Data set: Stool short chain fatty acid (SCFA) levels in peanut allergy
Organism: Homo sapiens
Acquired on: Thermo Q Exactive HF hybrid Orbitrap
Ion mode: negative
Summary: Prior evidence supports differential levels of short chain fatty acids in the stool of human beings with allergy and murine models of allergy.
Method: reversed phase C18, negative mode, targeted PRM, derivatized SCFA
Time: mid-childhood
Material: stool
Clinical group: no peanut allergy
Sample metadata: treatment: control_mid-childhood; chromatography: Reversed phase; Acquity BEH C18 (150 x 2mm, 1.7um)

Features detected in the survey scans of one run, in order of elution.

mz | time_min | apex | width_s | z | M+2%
410.879 | 10.08 | 4.9e3 | 7 | - | -
330.085 | 10.09 | 2.7e4 | 3 | 1 | -
235.991 | 10.09 | 1.3e4 | 17 | - | -
196.946 | 10.09 | 7.5e3 | 7 | - | -
168.920 | 10.09 | 5.3e3 | 17 | - | -
358.861 | 10.09 | 4.9e3 | 13 | - | -
351.124 | 10.09 | 2.8e4 | 2 | 1 | -
227.042 | 10.09 | 1.3e4 | 4 | - | -
462.880 | 10.09 | 6.7e3 | 81 | - | -
159.102 | 10.09 | 5.7e3 | 8 | - | -
341.095 | 10.10 | 5.9e3 | 2 | - | -
247.963 | 10.10 | 5.1e3 | 34 | - | -
368.115 | 10.10 | 4.8e3 | 1 | - | -
340.824 | 10.10 | 2.6e4 | 6 | - | -
342.822 | 10.10 | 1.3e4 | 4 | - | -
239.015 | 10.10 | 6.0e3 | 30 | - | -
355.159 | 10.10 | 5.4e3 | 6 | - | -
165.043 | 10.10 | 2.1e4 | 4 | - | -
247.887 | 10.10 | 4.9e3 | 14 | - | -
207.077 | 10.11 | 6.9e3 | 3 | - | -
363.953 | 10.11 | 2.1e4 | 3 | - | -
174.914 | 10.11 | 1.9e4 | 4 | - | -
190.948 | 10.11 | 1.3e4 | 2 | - | -
235.862 | 10.11 | 1.3e4 | 4 | - | -
338.826 | 10.11 | 1.3e4 | 6 | - | -
252.884 | 10.11 | 6.0e3 | 4 | - | -
166.052 | 10.11 | 5.2e3 | 3 | - | -
365.950 | 10.11 | 4.9e3 | 3 | - | -
366.888 | 10.11 | 4.9e3 | 17 | - | -
361.955 | 10.12 | 2.9e4 | 3 | - | -
349.034 | 10.12 | 8.1e3 | 3 | - | -
332.044 | 10.12 | 7.6e3 | 3 | - | -
363.982 | 10.12 | 5.0e3 | 2 | - | -
355.862 | 10.12 | 4.8e3 | 6 | - | -
482.205 | 10.13 | 5.4e3 | 2 | - | -
339.911 | 10.13 | 9.6e3 | 3 | - | -
327.052 | 10.13 | 8.8e3 | 3 | - | -
423.287 | 10.14 | 1.1e4 | 2 | - | -
230.900 | 10.14 | 6.8e3 | 80 | - | -
269.906 | 10.14 | 6.1e3 | 50 | - | -
248.887 | 10.14 | 6.0e3 | 8 | - | -
364.878 | 10.14 | 5.1e3 | 14 | - | -
242.875 | 10.15 | 7.7e3 | 2 | - | -
185.006 | 10.15 | 4.8e3 | 5 | - | -
416.847 | 10.16 | 5.0e3 | 18 | - | -
174.997 | 10.16 | 1.8e4 | 4 | - | -
301.058 | 10.16 | 1.2e4 | 3 | - | -
235.991 | 10.16 | 1.2e4 | 4 | - | -
181.016 | 10.16 | 8.7e3 | 3 | - | -
165.055 | 10.16 | 1.6e4 | 9 | - | -
169.086 | 10.16 | 1.2e4 | 9 | - | -
283.947 | 10.16 | 6.2e3 | 39 | - | -
317.109 | 10.17 | 7.1e3 | 3 | - | -
236.104 | 10.17 | 5.0e3 | 7 | - | -
174.915 | 10.18 | 1.9e4 | 3 | - | -
256.192 | 10.18 | 5.2e3 | 3 | - | -
167.836 | 10.18 | 4.9e3 | 6 | - | -
187.133 | 10.18 | 5.0e3 | 8 | - | -
339.911 | 10.19 | 8.3e3 | 9 | - | -
366.931 | 10.19 | 5.8e3 | 7 | - | -
284.932 | 10.19 | 5.3e3 | 7 | - | -
229.901 | 10.19 | 5.2e3 | 7 | - | -
287.913 | 10.19 | 5.0e3 | 20 | - | -
277.907 | 10.19 | 4.9e3 | 13 | - | -
443.097 | 10.19 | 5.1e3 | 3 | - | -
215.010 | 10.20 | 2.3e4 | 2 | - | -
394.976 | 10.20 | 7.1e3 | 13 | - | -
322.141 | 10.20 | 6.2e3 | 2 | - | -
311.852 | 10.20 | 6.0e3 | 51 | - | -
174.997 | 10.20 | 1.7e4 | 3 | - | -
235.992 | 10.20 | 1.1e4 | 3 | - | -
423.287 | 10.20 | 9.0e3 | 2 | - | -
232.945 | 10.20 | 5.0e3 | 26 | - | -
327.860 | 10.20 | 4.9e3 | 4 | - | -
295.882 | 10.21 | 4.9e3 | 19 | - | -
368.148 | 10.22 | 1.1e4 | 3 | - | -
269.053 | 10.22 | 6.7e3 | 3 | - | -
210.930 | 10.22 | 5.2e3 | 4 | - | -
174.914 | 10.23 | 2.0e4 | 5 | - | -
180.929 | 10.23 | 9.7e3 | 13 | - | -
356.941 | 10.23 | 6.0e3 | 39 | - | -
207.878 | 10.23 | 5.2e3 | 38 | - | -
345.865 | 10.23 | 5.0e3 | 4 | - | -
380.923 | 10.23 | 4.8e3 | 9 | - | -
466.163 | 10.24 | 7.1e3 | 3 | - | -
420.157 | 10.24 | 3.0e4 | 3 | 1 | -
205.087 | 10.24 | 1.1e4 | 8 | - | -
483.153 | 10.24 | 6.2e3 | 2 | - | -
191.107 | 10.24 | 4.8e3 | 17 | - | -
161.035 | 10.24 | 1.7e4 | 3 | - | -
235.862 | 10.24 | 1.3e4 | 7 | - | -
480.272 | 10.24 | 1.0e4 | 2 | - | -
339.912 | 10.24 | 8.4e3 | 11 | - | -
338.192 | 10.25 | 7.0e3 | 3 | - | -
327.164 | 10.25 | 8.6e3 | 11 | - | -
351.901 | 10.25 | 5.9e3 | 21 | - | -
335.173 | 10.25 | 5.4e3 | 2 | - | -
341.180 | 10.25 | 5.2e3 | 8 | - | -
211.097 | 10.26 | 5.2e3 | 14 | - | -
174.996 | 10.26 | 1.8e4 | 2 | - | -
271.902 | 10.26 | 7.0e3 | 4 | - | -
435.895 | 10.26 | 5.1e3 | 3 | - | -
226.900 | 10.27 | 5.5e3 | 8 | - | -
411.855 | 10.27 | 5.4e3 | 25 | - | -
247.963 | 10.27 | 4.8e3 | 6 | - | -
217.963 | 10.28 | 1.2e4 | 3 | - | -
334.912 | 10.28 | 5.2e3 | 27 | - | -
345.894 | 10.28 | 5.0e3 | 3 | - | -
227.967 | 10.28 | 5.0e3 | 15 | - | -
199.899 | 10.28 | 7.1e3 | 6 | - | -
313.072 | 10.28 | 7.0e3 | 2 | - | -
222.984 | 10.28 | 4.8e3 | 16 | - | -
318.093 | 10.29 | 2.0e4 | 3 | - | -
235.863 | 10.29 | 1.0e4 | 3 | - | -
381.089 | 10.29 | 6.8e3 | 3 | - | -
284.932 | 10.29 | 5.8e3 | 11 | - | -
187.873 | 10.29 | 4.9e3 | 4 | - | -
468.897 | 10.29 | 4.8e3 | 12 | - | -
308.126 | 10.29 | 7.2e3 | 3 | - | -
359.172 | 10.29 | 5.1e3 | 2 | - | -
308.907 | 10.29 | 5.0e3 | 8 | - | -
309.870 | 10.29 | 5.0e3 | 6 | - | -
276.099 | 10.29 | 4.9e3 | 3 | - | -
315.074 | 10.30 | 1.8e4 | 3 | - | -
378.070 | 10.30 | 5.0e3 | 3 | - | -
164.897 | 10.30 | 5.3e3 | 5 | - | -
466.875 | 10.30 | 4.8e3 | 16 | - | -
174.996 | 10.31 | 1.9e4 | 7 | - | -
386.111 | 10.31 | 1.3e4 | 3 | 1 | -
359.092 | 10.31 | 5.0e3 | 2 | - | -
207.984 | 10.31 | 4.7e3 | 7 | - | -
369.121 | 10.31 | 1.4e4 | 3 | - | -
235.990 | 10.31 | 1.3e4 | 8 | - | -
181.016 | 10.31 | 9.1e3 | 8 | - | -
243.011 | 10.31 | 5.2e3 | 19 | - | -
368.148 | 10.32 | 9.7e3 | 2 | - | -
271.902 | 10.32 | 6.6e3 | 12 | - | -
375.844 | 10.32 | 4.9e3 | 8 | - | -
410.861 | 10.33 | 4.8e3 | 8 | - | -
339.911 | 10.35 | 9.3e3 | 8 | - | -
242.875 | 10.35 | 9.1e3 | 6 | - | -
202.961 | 10.35 | 5.0e3 | 36 | - | -
275.906 | 10.35 | 4.9e3 | 24 | - | -
241.145 | 10.36 | 6.6e3 | 11 | - | -
327.218 | 10.36 | 1.3e4 | 3 | - | -
355.862 | 10.36 | 5.5e3 | 9 | - | -
433.837 | 10.36 | 5.3e3 | 36 | - | -
215.051 | 10.37 | 2.5e4 | 6 | - | -
261.189 | 10.37 | 5.8e3 | 3 | - | -
285.208 | 10.37 | 5.5e3 | 14 | - | -
217.144 | 10.37 | 8.6e3 | 10 | - | -
164.896 | 10.37 | 5.1e3 | 3 | - | -
173.118 | 10.38 | 1.8e4 | 6 | - | -
379.080 | 10.38 | 1.3e4 | 3 | - | -
199.134 | 10.38 | 6.9e3 | 9 | - | -
442.076 | 10.38 | 5.2e3 | 2 | - | -
168.920 | 10.38 | 5.0e3 | 35 | - | -
154.918 | 10.38 | 4.8e3 | 34 | - | -
486.237 | 10.38 | 2.6e4 | 3 | 1 | -
440.231 | 10.38 | 1.5e4 | 3 | 1 | -
174.914 | 10.39 | 1.9e4 | 8 | - | -
250.047 | 10.39 | 7.5e3 | 3 | - | -
184.950 | 10.39 | 5.6e3 | 5 | - | -
196.947 | 10.40 | 8.8e3 | 15 | - | -
355.856 | 10.40 | 6.1e3 | 14 | - | -
312.859 | 10.41 | 5.5e3 | 7 | - | -
420.169 | 10.41 | 1.9e4 | 3 | - | -
181.017 | 10.41 | 7.6e3 | 2 | - | -
219.931 | 10.41 | 5.2e3 | 23 | - | -
166.926 | 10.42 | 5.7e3 | 4 | - | -
290.950 | 10.42 | 5.3e3 | 27 | - | -
231.956 | 10.42 | 5.2e3 | 4 | - | -
327.218 | 10.43 | 1.2e4 | 3 | - | -
156.895 | 10.44 | 5.5e3 | 29 | - | -
221.082 | 10.44 | 8.4e3 | 5 | - | -
174.997 | 10.45 | 1.6e4 | 5 | - | -
484.221 | 10.45 | 1.4e4 | 3 | 1 | -
181.016 | 10.45 | 7.8e3 | 2 | - | -
174.915 | 10.46 | 1.9e4 | 3 | - | -
320.871 | 10.46 | 5.4e3 | 10 | - | -
447.128 | 10.47 | 9.6e3 | 3 | - | -
329.090 | 10.47 | 1.1e4 | 3 | - | -
410.879 | 10.48 | 5.4e3 | 40 | - | -
299.149 | 10.48 | 1.2e4 | 15 | - | -
433.129 | 10.49 | 6.6e3 | 18 | - | -
292.871 | 10.49 | 6.1e3 | 3 | - | -
242.876 | 10.49 | 6.8e3 | 6 | - | -
255.822 | 10.49 | 4.8e3 | 13 | - | -
325.148 | 10.50 | 8.3e3 | 9 | - | -
280.939 | 10.50 | 6.2e3 | 12 | - | -
249.905 | 10.50 | 5.5e3 | 22 | - | -
354.897 | 10.50 | 5.0e3 | 3 | - | -
365.141 | 10.50 | 2.9e4 | 17 | - | -
174.997 | 10.51 | 1.8e4 | 4 | - | -
235.991 | 10.51 | 1.2e4 | 8 | - | -
181.016 | 10.51 | 9.0e3 | 4 | - | -
200.933 | 10.51 | 5.5e3 | 21 | - | -
215.010 | 10.52 | 2.1e4 | 1 | - | -
373.046 | 10.52 | 5.7e3 | 2 | - | -
261.189 | 10.52 | 4.8e3 | 2 | - | -
